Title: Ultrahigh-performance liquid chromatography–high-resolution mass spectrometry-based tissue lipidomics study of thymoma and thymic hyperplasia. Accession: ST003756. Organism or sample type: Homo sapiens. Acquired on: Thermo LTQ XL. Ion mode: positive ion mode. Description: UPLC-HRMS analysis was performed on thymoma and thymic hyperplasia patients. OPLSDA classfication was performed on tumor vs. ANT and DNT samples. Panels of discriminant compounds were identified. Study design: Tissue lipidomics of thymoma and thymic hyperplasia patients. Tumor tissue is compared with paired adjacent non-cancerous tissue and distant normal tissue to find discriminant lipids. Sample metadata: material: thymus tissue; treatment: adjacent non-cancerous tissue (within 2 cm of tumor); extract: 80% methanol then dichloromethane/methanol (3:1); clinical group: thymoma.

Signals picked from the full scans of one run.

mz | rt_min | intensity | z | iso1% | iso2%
368.424 | 15.66 | 2.1e3 | - | - | -
127.086 | 15.66 | 2.0e3 | - | - | -
935.806 | 15.68 | 5.5e3 | - | - | -
729.600 | 15.68 | 5.0e3 | - | - | -
848.732 | 15.68 | 4.2e3 | - | - | -
878.743 | 15.68 | 2.9e3 | - | - | -
773.686 | 15.68 | 2.9e3 | - | - | -
881.759 | 15.68 | 2.4e3 | - | - | -
569.567 | 15.68 | 1.8e3 | - | - | -
167.081 | 15.68 | 1.8e3 | - | - | -
680.654 | 15.68 | 1.7e3 | - | - | -
279.151 | 15.68 | 1.6e3 | - | - | -
840.689 | 15.70 | 3.5e3 | - | - | -
963.838 | 15.70 | 2.2e3 | - | - | -
877.765 | 15.70 | 2.2e3 | - | - | -
380.278 | 15.70 | 2.1e3 | - | - | -
874.746 | 15.70 | 1.9e3 | - | - | -
695.540 | 15.70 | 1.8e3 | - | - | -
837.734 | 15.71 | 4.2e3 | - | - | -
682.632 | 15.71 | 2.4e3 | - | - | -
235.180 | 15.71 | 2.1e3 | - | - | -
298.347 | 15.71 | 1.8e3 | - | - | -
700.635 | 15.71 | 1.7e3 | - | - | -
196.670 | 15.71 | 1.4e3 | - | - | -
760.860 | 15.73 | 5.7e3 | 1 | 62 | -
651.646 | 15.73 | 3.7e3 | - | - | -
943.812 | 15.73 | 3.4e3 | - | - | -
696.615 | 15.73 | 2.0e3 | - | - | -
198.649 | 15.75 | 3.0e3 | - | - | -
284.330 | 15.75 | 2.9e3 | - | - | -
438.347 | 15.75 | 2.3e3 | - | - | -
1014.260 | 15.77 | 2.5e3 | - | - | -
124.058 | 15.77 | 2.2e3 | - | - | -
672.639 | 15.77 | 2.0e3 | - | - | -
725.645 | 15.78 | 5.9e3 | - | - | -
908.788 | 15.78 | 4.2e3 | - | - | -
744.619 | 15.78 | 3.1e3 | - | - | -
937.825 | 15.78 | 2.4e3 | - | - | -
780.692 | 15.78 | 1.8e3 | - | - | -
652.657 | 15.80 | 4.3e3 | - | - | -
825.734 | 15.80 | 4.1e3 | - | - | -
828.688 | 15.80 | 3.5e3 | - | - | -
810.715 | 15.80 | 3.5e3 | - | - | -
305.078 | 15.80 | 2.7e3 | - | - | -
129.101 | 15.80 | 2.6e3 | - | - | -
160.133 | 15.80 | 2.2e3 | - | - | -
237.095 | 15.80 | 2.2e3 | - | - | -
283.018 | 15.80 | 2.1e3 | - | - | -
129.065 | 15.80 | 1.9e3 | - | - | -
972.765 | 15.82 | 3.0e3 | - | - | -
866.704 | 15.82 | 2.9e3 | - | - | -
402.392 | 15.82 | 2.5e3 | - | - | -
260.221 | 15.82 | 2.1e3 | - | - | -
241.490 | 15.82 | 1.8e3 | - | - | -
862.746 | 15.84 | 6.8e3 | 1 | 60 | -
914.777 | 15.84 | 5.8e3 | - | - | -
284.206 | 15.84 | 1.9e3 | - | - | -
902.781 | 15.84 | 1.6e3 | - | - | -
169.097 | 15.84 | 1.5e3 | - | - | -
850.745 | 15.85 | 4.9e3 | - | - | -
854.705 | 15.85 | 4.2e3 | - | - | -
694.668 | 15.85 | 3.0e3 | - | - | -
664.657 | 15.85 | 3.0e3 | - | - | -
618.211 | 15.85 | 2.7e3 | - | - | -
829.692 | 15.85 | 2.3e3 | - | - | -
190.107 | 15.85 | 2.1e3 | - | - | -
684.200 | 15.85 | 1.9e3 | - | - | -
406.328 | 15.85 | 1.5e3 | - | - | -
917.796 | 15.87 | 6.9e3 | - | - | -
942.808 | 15.87 | 6.7e3 | 1 | 61 | -
851.750 | 15.87 | 4.7e3 | - | - | -
920.769 | 15.87 | 4.6e3 | 1 | 42 | -
696.683 | 15.87 | 2.8e3 | - | - | -
232.190 | 15.87 | 2.6e3 | - | - | -
315.413 | 15.87 | 1.8e3 | - | - | -
892.735 | 15.89 | 4.6e3 | 1 | 61 | -
876.761 | 15.89 | 4.3e3 | - | - | -
222.063 | 15.89 | 2.4e3 | - | - | -
665.661 | 15.89 | 2.3e3 | - | - | -
915.781 | 15.91 | 3.2e3 | - | - | -
275.117 | 15.91 | 2.6e3 | - | - | -
811.719 | 15.91 | 2.4e3 | - | - | -
855.707 | 15.91 | 2.4e3 | - | - | -
284.294 | 15.91 | 2.3e3 | - | - | -
272.222 | 15.91 | 2.0e3 | - | - | -
612.554 | 15.91 | 1.6e3 | - | - | -
836.730 | 15.92 | 6.6e3 | - | - | -
838.746 | 15.92 | 5.2e3 | 1 | 67 | -
936.819 | 15.92 | 3.4e3 | - | - | -
895.740 | 15.92 | 2.6e3 | - | - | -
436.349 | 15.92 | 2.2e3 | - | - | -
963.838 | 15.92 | 2.1e3 | - | - | -
880.721 | 15.92 | 1.8e3 | - | - | -
834.235 | 15.92 | 1.7e3 | - | - | -
167.154 | 15.92 | 1.6e3 | - | - | -
743.615 | 15.94 | 5.9e3 | - | - | -
758.633 | 15.94 | 3.3e3 | - | - | -
853.765 | 15.94 | 2.6e3 | - | - | -
368.424 | 15.94 | 2.0e3 | - | - | -
696.647 | 15.96 | 4.2e3 | 1 | 63 | -
698.662 | 15.96 | 3.3e3 | - | - | -
312.362 | 15.96 | 2.8e3 | - | - | -
720.684 | 15.96 | 2.5e3 | - | - | -
154.072 | 15.96 | 2.4e3 | - | - | -
712.677 | 15.96 | 2.3e3 | - | - | -
1000.798 | 15.96 | 2.0e3 | - | - | -
865.765 | 15.98 | 5.4e3 | - | - | -
946.766 | 15.98 | 3.6e3 | 1 | 91 | -
833.238 | 15.98 | 2.2e3 | - | - | -
680.652 | 15.98 | 1.5e3 | - | - | -
852.762 | 15.99 | 4.2e3 | - | - | -
962.836 | 15.99 | 3.4e3 | - | - | -
920.749 | 15.99 | 3.2e3 | - | - | -
388.341 | 15.99 | 3.1e3 | - | - | -
666.673 | 15.99 | 2.9e3 | - | - | -
722.662 | 15.99 | 2.9e3 | - | - | -
937.823 | 15.99 | 2.5e3 | - | - | -
470.419 | 15.99 | 2.3e3 | - | - | -
867.780 | 16.01 | 3.8e3 | - | - | -
794.570 | 16.01 | 3.5e3 | - | - | -
102.122 | 16.01 | 2.4e3 | - | - | -
638.570 | 16.01 | 2.1e3 | - | - | -
178.159 | 16.01 | 1.8e3 | - | - | -
868.720 | 16.03 | 7.3e3 | 1 | 63 | -
842.704 | 16.03 | 6.7e3 | 1 | 48 | -
894.736 | 16.03 | 3.2e3 | - | - | -
832.237 | 16.03 | 2.9e3 | - | - | -
788.892 | 16.03 | 2.6e3 | - | - | -
770.630 | 16.03 | 2.6e3 | - | - | -
679.677 | 16.03 | 2.5e3 | - | - | -
663.450 | 16.03 | 2.4e3 | - | - | -
905.798 | 16.03 | 2.1e3 | - | - | -
794.708 | 16.05 | 6.3e3 | - | - | -
198.646 | 16.05 | 5.0e3 | - | - | -
974.799 | 16.05 | 4.8e3 | 1 | 54 | -
769.628 | 16.05 | 3.2e3 | - | - | -
922.769 | 16.05 | 3.1e3 | - | - | -
710.698 | 16.06 | 2.2e3 | - | - | -
503.317 | 16.06 | 2.1e3 | - | - | -
273.016 | 16.06 | 1.9e3 | - | - | -
820.723 | 16.08 | 5.7e3 | - | - | -
878.777 | 16.08 | 5.5e3 | 1 | 53 | -
186.112 | 16.08 | 2.6e3 | - | - | -
868.794 | 16.08 | 1.6e3 | - | - | -
135.002 | 16.08 | 1.2e3 | - | - | -
795.642 | 16.10 | 3.4e3 | - | - | -
261.065 | 16.10 | 2.5e3 | - | - | -
425.360 | 16.10 | 2.1e3 | - | - | -
853.803 | 16.10 | 2.1e3 | - | - | -
315.406 | 16.10 | 1.9e3 | - | - | -
757.631 | 16.12 | 5.8e3 | - | - | -
710.662 | 16.12 | 3.3e3 | - | - | -
880.793 | 16.12 | 2.7e3 | - | - | -
740.711 | 16.12 | 2.7e3 | - | - | -
684.648 | 16.13 | 2.4e3 | - | - | -
132.112 | 16.13 | 2.0e3 | - | - | -
156.102 | 16.13 | 1.4e3 | - | - | -
882.735 | 16.15 | 4.8e3 | - | - | -
678.673 | 16.15 | 4.2e3 | - | - | -
279.093 | 16.15 | 2.1e3 | - | - | -
708.684 | 16.15 | 1.9e3 | - | - | -
170.066 | 16.15 | 1.6e3 | - | - | -
215.164 | 16.15 | 1.6e3 | - | - | -
340.924 | 16.15 | 1.4e3 | - | - | -
856.720 | 16.17 | 7.0e3 | - | - | -
880.714 | 16.17 | 5.9e3 | 1 | 55 | -
198.641 | 16.17 | 5.7e3 | - | - | -
945.828 | 16.17 | 5.7e3 | - | - | -
908.747 | 16.17 | 5.6e3 | 1 | 51 | -
885.754 | 16.17 | 4.9e3 | - | - | -
899.708 | 16.17 | 3.9e3 | - | - | -
904.792 | 16.17 | 2.9e3 | - | - | -
110.482 | 16.17 | 2.8e3 | - | - | -
115.086 | 16.17 | 2.8e3 | - | - | -
911.769 | 16.17 | 2.6e3 | - | - | -
907.813 | 16.17 | 2.0e3 | - | - | -
808.724 | 16.19 | 7.3e3 | - | - | -
167.154 | 16.19 | 1.4e3 | - | - | -
1128.311 | 16.20 | 7.0e3 | - | - | -
1130.313 | 16.20 | 6.4e3 | 1 | 64 | -
754.673 | 16.20 | 2.8e3 | - | - | -
128.081 | 16.20 | 2.5e3 | - | - | -
436.349 | 16.20 | 2.3e3 | - | - | -
783.644 | 16.22 | 4.9e3 | 1 | 47 | -
883.739 | 16.22 | 3.7e3 | - | - | -
197.128 | 16.22 | 3.0e3 | - | - | -
149.023 | 16.22 | 2.2e3 | - | - | -
663.453 | 16.22 | 2.1e3 | - | - | -
127.086 | 16.22 | 2.1e3 | - | - | -
141.065 | 16.22 | 2.1e3 | - | - | -
176.091 | 16.22 | 1.8e3 | - | - | -
356.351 | 16.22 | 1.5e3 | - | - | -
386.929 | 16.22 | 1.3e3 | - | - | -
871.738 | 16.24 | 5.3e3 | - | - | -
910.766 | 16.24 | 4.9e3 | - | - | -
121.119 | 16.24 | 4.2e3 | - | - | -
886.759 | 16.24 | 2.4e3 | - | - | -
503.317 | 16.24 | 2.3e3 | - | - | -
279.152 | 16.24 | 2.1e3 | - | - | -
230.175 | 16.24 | 2.0e3 | - | - | -
